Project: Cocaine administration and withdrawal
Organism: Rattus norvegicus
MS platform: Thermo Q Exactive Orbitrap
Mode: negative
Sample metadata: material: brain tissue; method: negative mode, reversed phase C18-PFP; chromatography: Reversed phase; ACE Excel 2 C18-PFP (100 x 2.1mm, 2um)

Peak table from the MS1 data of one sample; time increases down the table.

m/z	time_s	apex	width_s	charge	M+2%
834.6	340	2.4e4	5	-	-
289.3	340	1.6e4	2	-	-
647.9	340	1.5e4	8	-	-
681.7	340	1.4e4	2	-	-
380.8	340	1.3e4	2	-	-
538.5	340	1.2e4	3	-	-
393.6	340	1.1e4	2	-	-
271.3	340	1.0e4	2	-	-
411.4	340	9.9e3	3	-	-
683.8	340	9.2e3	5	-	-
816.5	340	7.9e3	12	-	-
865.9	341	2.5e4	9	-	-
398.9	341	2.2e4	3	-	-
745.6	341	1.5e4	4	1	-
324.4	341	1.1e4	6	-	-
630.0	341	1.1e4	3	-	-
391.4	341	9.6e3	4	-	-
657.6	341	9.4e3	8	-	-
220.3	341	7.6e3	2	-	-
824.1	341	7.0e3	3	-	-
537.7	341	6.0e3	3	-	-
835.6	341	3.2e4	8	-	-
617.7	341	2.0e4	2	-	-
691.4	341	1.5e4	5	-	-
906.7	341	1.2e4	3	-	-
616.6	341	1.0e4	8	-	-
701.7	341	9.0e3	5	-	-
535.6	341	8.4e3	3	-	-
894.3	341	8.1e3	4	-	-
800.1	341	6.6e3	5	-	-
553.4	341	1.4e4	3	-	-
702.5	341	1.2e4	10	-	-
855.2	341	1.2e4	5	-	-
943.1	341	1.1e4	6	-	-
608.6	341	1.1e4	7	-	-
619.6	341	8.4e3	3	-	-
443.4	341	8.3e3	4	-	-
825.7	341	7.0e3	4	-	-
665.6	341	6.3e3	10	-	-
930.0	342	2.4e4	7	-	-
864.1	342	1.9e4	2	-	-
593.6	342	1.7e4	4	-	-
684.6	342	1.5e4	6	-	-
942.6	342	1.3e4	4	-	-
410.5	342	8.0e3	13	-	-
933.4	342	6.4e3	4	-	-
307.3	342	5.7e3	5	-	-
951.0	342	2.8e4	4	-	-
949.9	342	2.8e4	9	-	-
948.9	342	1.5e4	4	-	-
580.1	342	1.1e4	2	-	-
737.5	342	7.3e3	9	-	-
838.5	342	7.2e3	5	-	-
750.4	342	6.8e3	3	-	-
492.4	342	6.1e3	3	-	-
531.4	342	6.0e3	3	1	-
233.2	342	5.8e3	3	-	-
867.2	343	2.0e4	6	-	-
355.1	343	1.5e4	2	-	-
884.1	343	1.3e4	2	-	-
905.9	343	1.0e4	5	1	-
581.2	343	8.0e3	5	-	-
602.7	343	6.4e3	3	-	-
889.4	343	1.5e4	2	-	-
923.4	343	1.1e4	5	-	-
830.4	343	1.1e4	8	-	-
522.5	343	1.0e4	8	-	-
892.1	343	9.7e3	3	-	-
631.5	343	8.8e3	7	-	-
356.3	343	7.6e3	2	-	-
245.2	343	7.3e3	3	-	-
609.6	343	6.5e3	3	-	-
656.9	343	6.3e3	6	-	-
587.9	343	5.8e3	4	-	-
963.8	344	1.7e4	3	1	-
655.5	344	1.3e4	11	-	-
736.6	344	9.1e3	3	-	-
988.5	344	8.7e3	2	-	-
500.4	344	6.6e3	2	-	-
986.1	344	6.5e3	4	-	-
680.8	344	5.5e3	3	-	-
959.3	344	1.7e4	4	1	-
862.3	344	9.4e3	5	-	-
805.2	344	9.1e3	3	-	-
335.4	344	8.2e3	4	-	-
925.0	344	7.6e3	2	-	-
908.3	344	7.5e3	9	1	-
747.6	344	7.2e3	10	-	-
583.9	344	3.6e4	3	1	8
979.4	344	2.4e4	2	1	-
903.4	344	1.9e4	2	-	-
854.3	344	1.5e4	2	-	-
536.4	344	1.1e4	2	-	-
566.7	344	1.0e4	8	-	-
652.8	344	9.6e3	9	-	-
538.5	344	9.4e3	4	-	-
900.2	344	7.7e3	4	-	-
630.3	344	7.0e3	5	-	-
713.0	344	6.7e3	4	-	-
593.1	344	6.5e3	3	-	-
641.9	344	6.5e3	3	-	-
797.0	345	2.3e4	2	-	-
658.1	345	1.5e4	3	-	-
251.3	345	1.1e4	5	-	-
742.9	345	8.4e3	7	-	-
691.6	345	7.0e3	6	-	-
706.5	345	6.8e3	5	-	-
336.5	345	3.7e4	3	-	-
687.6	345	1.5e4	3	-	-
688.8	345	1.3e4	2	-	-
657.4	345	1.0e4	5	-	-
994.3	345	8.5e3	4	-	-
782.5	345	8.2e3	2	-	-
762.8	345	6.9e3	8	-	-
850.2	346	3.5e4	13	-	-
865.2	346	2.7e4	9	-	-
881.5	346	2.7e4	8	-	-
617.5	346	2.0e4	3	-	-
795.3	346	1.4e4	3	-	-
693.6	346	1.3e4	2	-	-
710.5	346	1.1e4	3	-	-
352.4	346	1.1e4	5	-	-
823.9	346	7.2e3	3	-	-
817.8	346	2.2e4	2	-	-
863.8	346	2.1e4	13	-	-
780.8	346	2.1e4	2	-	-
563.6	346	1.6e4	8	-	-
694.6	346	1.4e4	3	-	-
708.0	346	1.0e4	2	-	-
535.5	346	9.5e3	3	-	-
396.1	346	8.5e3	5	-	-
714.0	346	8.3e3	6	-	-
400.4	346	8.1e3	7	-	-
466.4	346	7.5e3	3	1	-
824.6	346	7.0e3	7	-	-
497.5	346	6.7e3	2	-	-
582.6	346	6.5e3	5	-	-
984.0	346	6.3e3	8	-	-
946.1	346	6.0e3	5	-	-
501.4	347	1.5e4	8	-	-
964.3	347	1.3e4	2	-	-
337.4	347	1.2e4	6	-	-
764.0	347	1.2e4	2	-	-
794.7	347	1.2e4	8	-	-
852.3	347	1.1e4	9	-	-
711.5	347	1.0e4	4	-	-
919.3	347	1.0e4	3	-	-
803.1	347	7.5e3	8	-	-
705.6	347	6.1e3	9	-	-
663.9	347	2.9e4	3	1	-
419.1	347	2.2e4	4	-	-
643.5	347	1.6e4	2	1	-
944.0	347	1.3e4	2	-	-
917.4	347	1.3e4	3	-	-
323.3	347	1.3e4	3	-	-
720.8	347	1.2e4	2	-	-
880.7	347	1.2e4	2	-	-
578.6	347	1.1e4	6	-	-
354.3	347	1.1e4	7	-	-
681.4	347	9.3e3	6	-	-
872.1	347	8.2e3	7	-	-
413.0	347	6.0e3	3	-	-
768.5	347	5.9e3	5	-	-
387.6	347	5.5e3	3	-	-
864.2	347	2.7e4	5	-	-
405.4	347	1.6e4	2	-	-
398.8	347	1.4e4	7	-	-
392.5	347	1.3e4	6	-	-
395.4	347	1.2e4	8	-	-
601.8	347	9.3e3	3	-	-
671.3	347	8.9e3	4	-	-
416.2	347	8.5e3	3	-	-
888.4	347	8.1e3	3	-	-
758.4	347	7.9e3	5	-	-
623.5	347	7.7e3	5	-	-
987.1	347	6.8e3	6	-	-
539.5	347	6.3e3	15	-	-
825.4	347	5.9e3	8	-	-
821.3	348	2.4e4	11	1	-
685.5	348	2.3e4	3	-	-
239.3	348	1.9e4	2	-	-
492.3	348	1.1e4	2	-	-
855.2	348	1.1e4	3	-	-
838.2	348	1.1e4	2	1	-
503.5	348	9.3e3	3	-	-
853.9	348	9.2e3	3	-	-
780.4	348	8.6e3	2	-	-
969.7	348	8.5e3	2	-	-
947.0	348	7.3e3	6	1	-
933.7	348	7.2e3	3	-	-
433.4	348	6.3e3	6	-	-
437.5	348	5.6e3	6	-	-
923.8	348	1.8e4	11	-	-
781.3	348	1.7e4	6	-	-
406.3	348	1.3e4	4	-	-
972.9	348	8.3e3	7	1	-
587.9	348	7.6e3	4	-	-
915.3	348	6.0e3	4	-	-
949.9	349	3.6e4	10	-	-
459.4	349	3.5e4	5	1	-
902.7	349	2.5e4	3	-	-
773.7	349	2.5e4	11	-	-
918.5	349	1.6e4	3	-	-
699.5	349	1.5e4	8	-	-
952.8	349	1.1e4	3	-	-
356.0	349	9.8e3	6	-	-
173.0	349	9.2e3	10	-	-
638.5	349	7.0e3	4	-	-
907.5	349	5.6e3	4	-	-
878.5	349	2.1e4	6	1	-
905.6	349	1.7e4	5	-	-
765.6	349	1.5e4	8	-	-
842.3	349	1.3e4	11	-	-
872.6	349	9.7e3	2	-	-
912.4	349	8.4e3	2	-	-
887.1	349	7.0e3	3	-	-
932.9	349	6.7e3	4	-	-
590.6	349	6.5e3	5	-	-
449.4	349	6.1e3	4	-	-
957.5	349	5.9e3	3	1	-
865.6	350	2.8e4	8	-	-
795.1	350	2.4e4	2	-	-
658.2	350	1.3e4	3	-	-
823.5	350	1.0e4	7	-	-
633.4	350	8.4e3	3	-	-
909.5	350	7.5e3	4	-	-
945.5	350	7.2e3	2	-	-
968.3	350	5.5e3	4	-	-
836.8	350	2.3e4	13	-	-
227.2	350	1.7e4	15	-	-
708.5	350	1.2e4	3	-	-
849.2	350	1.2e4	5	-	-
809.4	350	1.0e4	11	-	-
827.5	350	1.0e4	8	-	-
913.6	350	8.8e3	4	-	-
622.5	350	6.4e3	5	-	-
782.9	350	6.3e3	4	-	-
742.5	350	6.1e3	4	-	-
811.7	350	5.5e3	5	-	-
382.9	350	3.3e4	2	-	-
877.6	350	3.1e4	5	-	-
904.8	350	2.2e4	6	-	-
273.2	350	1.6e4	2	-	-
964.6	350	1.6e4	3	-	-
368.7	350	1.5e4	3	-	-
906.8	350	1.3e4	5	-	-
916.4	350	1.2e4	4	-	-
822.3	350	1.1e4	4	-	-
947.8	350	1.0e4	6	-	-
954.0	350	1.0e4	3	-	-
651.8	350	9.2e3	3	-	-
934.4	350	7.0e3	5	-	-
584.4	350	6.7e3	3	-	-
729.6	350	6.1e3	3	-	-
889.6	351	2.5e4	8	-	-
780.7	351	1.4e4	5	-	-
932.2	351	9.7e3	7	-	-
570.0	351	9.2e3	3	-	-
804.1	351	9.2e3	3	-	-
969.2	351	7.1e3	3	-	-
607.2	351	6.7e3	3	-	-
437.3	351	6.1e3	6	-	-
972.0	351	5.6e3	6	-	-
710.8	351	5.5e3	2	-	-
807.3	351	2.6e4	15	-	-
808.4	351	2.2e4	7	-	-
891.2	351	1.9e4	11	-	-
853.5	351	1.1e4	8	-	-
854.9	351	1.1e4	3	-	-
899.6	351	1.1e4	2	-	-
443.4	351	1.0e4	2	-	-
683.8	351	9.5e3	6	-	-
441.4	351	9.5e3	3	-	-
556.4	351	8.7e3	5	-	-
763.5	351	7.6e3	3	-	-
985.3	351	7.3e3	3	-	-
767.8	351	7.0e3	7	-	-
577.8	351	6.8e3	3	-	-
399.9	351	6.2e3	4	-	-
786.4	352	3.1e4	8	-	-
805.5	352	2.0e4	6	-	-
926.4	352	1.5e4	3	-	-
920.4	352	1.3e4	5	-	-
879.8	352	9.8e3	4	-	-
918.9	352	7.9e3	3	-	-
766.6	352	6.7e3	8	-	-
684.8	352	1.5e4	6	-	-
677.7	352	7.9e3	5	-	-
144.9	352	7.8e3	3	-	-
567.4	352	5.8e3	3	-	-
181.0	352	5.7e3	8	-	-
729.0	352	5.6e3	5	-	-
508.5	352	5.6e3	4	-	-
864.6	352	1.8e4	4	-	-
943.5	352	1.0e4	7	-	-
897.4	352	8.8e3	5	-	-
680.5	352	7.0e3	4	-	-
201.2	352	7.0e3	2	-	-
994.8	352	6.9e3	5	-	-
957.3	352	6.9e3	3	-	-
623.0	352	6.1e3	3	-	-
588.7	352	6.1e3	4	-	-
801.2	352	5.7e3	6	-	-
924.3	353	2.8e4	3	-	-
840.1	353	2.1e4	5	1	-
902.8	353	2.0e4	4	-	-
872.8	353	1.4e4	3	-	-
534.5	353	1.1e4	10	-	-
912.1	353	1.0e4	9	-	-
899.1	353	9.7e3	4	-	-
704.0	353	9.7e3	3	-	-
804.6	353	9.3e3	4	-	-
750.9	353	7.0e3	4	-	-
646.7	353	3.2e4	12	-	-
686.6	353	2.9e4	9	-	-
925.9	353	2.1e4	4	-	-
951.8	353	2.0e4	5	1	-
696.9	353	1.4e4	7	-	-
872.4	353	1.4e4	5	-	-
640.8	353	1.2e4	8	-	-
664.9	353	1.2e4	6	-	-
670.9	353	1.0e4	5	-	-
893.3	353	1.0e4	13	-	-
986.1	353	9.3e3	3	-	-
642.7	353	9.0e3	5	-	-
708.1	353	8.5e3	3	-	-
964.1	353	8.4e3	3	-	-
817.1	353	7.2e3	5	-	-
744.8	353	6.9e3	4	-	-
384.4	353	5.6e3	2	-	-
718.6	354	3.6e4	10	-	-
761.6	354	3.0e4	4	-	-
356.3	354	2.4e4	4	-	-
682.8	354	1.3e4	5	-	-
360.4	354	1.2e4	6	-	-
777.6	354	1.2e4	1	-	-
709.3	354	1.2e4	3	-	-
988.2	354	1.1e4	4	-	-
716.6	354	1.0e4	6	-	-
747.6	354	9.5e3	8	-	-
251.1	354	9.5e3	5	-	-
476.5	354	9.4e3	6	-	-
607.7	354	8.3e3	3	-	-
921.2	354	8.3e3	10	-	-
552.6	354	7.9e3	5	-	-
898.0	354	7.8e3	9	-	-
729.9	354	6.1e3	4	-	-
592.7	354	6.0e3	4	-	-
307.3	354	5.6e3	7	-	-
401.0	354	4.0e4	5	-	-
901.7	354	3.2e4	3	-	-
773.6	354	2.5e4	9	-	-
764.6	354	2.3e4	2	-	-
787.5	354	2.0e4	7	-	-
924.8	354	1.8e4	4	-	-
256.3	354	1.7e4	23	-	-
996.1	354	1.6e4	3	-	-
911.1	354	1.4e4	3	-	-
887.0	354	1.3e4	5	-	-
668.7	354	1.1e4	3	1	-
620.4	354	1.1e4	4	1	-
652.9	354	1.1e4	5	-	-
779.2	354	9.8e3	3	-	-
899.4	354	9.0e3	3	-	-
672.0	354	7.9e3	5	-	-
691.5	354	7.6e3	6	-	-
907.7	354	6.4e3	5	-	-
591.6	354	5.9e3	7	-	-
638.6	354	5.5e3	3	-	-
400.3	355	4.0e4	2	-	-
658.7	355	3.6e4	7	-	-
789.6	355	3.4e4	17	-	-
903.2	355	2.3e4	26	-	-
869.0	355	2.1e4	5	-	-
354.7	355	1.9e4	5	-	-
653.5	355	1.8e4	7	-	-
404.4	355	1.6e4	11	-	-
896.4	355	1.6e4	3	-	-
731.5	355	1.5e4	2	-	-
683.4	355	1.2e4	9	-	-
673.3	355	1.2e4	8	-	-
737.1	355	1.1e4	8	-	-
703.6	355	1.1e4	6	1	-
935.6	355	1.0e4	6	-	-
602.8	355	8.4e3	3	-	-
566.6	355	8.1e3	12	-	-
169.1	355	7.6e3	8	-	-
123.0	355	6.8e3	18	-	-
757.6	355	6.4e3	5	-	-
553.6	355	5.6e3	5	-	-
581.9	355	2.4e4	3	-	-
596.2	355	2.1e4	5	-	-
399.1	355	1.9e4	5	-	-
608.8	355	1.8e4	7	-	-
679.3	355	1.5e4	4	-	-
762.6	355	1.5e4	6	-	-
836.0	355	1.5e4	3	-	-
466.4	355	1.4e4	3	-	-
894.0	355	1.4e4	6	-	-
171.1	355	1.2e4	5	-	-
